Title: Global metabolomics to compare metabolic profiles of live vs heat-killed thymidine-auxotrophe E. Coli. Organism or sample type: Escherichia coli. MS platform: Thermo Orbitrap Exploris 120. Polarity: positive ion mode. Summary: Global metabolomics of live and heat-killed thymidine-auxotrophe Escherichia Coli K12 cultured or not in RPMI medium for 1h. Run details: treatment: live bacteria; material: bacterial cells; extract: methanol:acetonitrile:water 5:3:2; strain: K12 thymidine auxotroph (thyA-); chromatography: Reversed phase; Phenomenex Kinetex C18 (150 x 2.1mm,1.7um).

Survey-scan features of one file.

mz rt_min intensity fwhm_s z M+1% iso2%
81.521 1.07 6.4e5 11 - - -
88.509 1.07 4.4e5 24 - - -
131.974 1.08 4.4e5 19 - - -
68.994 1.08 2.7e5 1 - - -
181.996 1.08 8.6e4 15 - - -
119.029 1.08 4.5e4 4 - - -
143.959 1.08 3.9e4 6 - - -
70.013 1.09 2.2e5 2 - - -
97.515 1.09 7.4e5 6 - - -
159.969 1.10 8.4e5 1 - - -
201.008 1.10 3.4e5 53 - - -
90.507 1.10 2.8e5 4 - - -
68.993 1.10 2.6e5 3 - - -
91.028 1.10 8.5e4 15 - - -
154.990 1.10 9.7e5 8 - - -
202.078 1.11 9.5e5 2 - - -
184.985 1.11 2.3e5 1 - - -
100.014 1.11 9.8e4 29 - - -
143.959 1.11 4.2e4 9 - - -
101.012 1.11 3.9e4 4 - - -
91.027 1.12 6.5e4 1 - - -
172.977 1.12 3.3e5 15 - - -
159.969 1.13 7.9e5 2 - - -
112.520 1.13 4.1e4 4 - - -
202.078 1.13 9.2e5 2 - - -
81.521 1.13 6.7e5 9 - - -
184.986 1.14 2.5e5 2 - - -
80.049 1.14 7.5e4 36 - - -
247.943 1.14 3.5e4 40 - - -
181.996 1.14 8.2e4 4 2 29 -
90.507 1.15 2.8e5 2 - - -
68.993 1.15 2.6e5 4 - - -
85.084 1.15 7.2e4 53 - - -
110.023 1.15 3.2e4 3 - - -
118.528 1.15 4.4e5 55 - - -
371.316 1.15 4.0e4 66 - - -
115.075 1.15 3.9e4 5 - - -
265.253 1.15 3.5e4 13 - - -
159.969 1.16 8.6e5 2 - - -
82.537 1.16 5.1e5 19 - - -
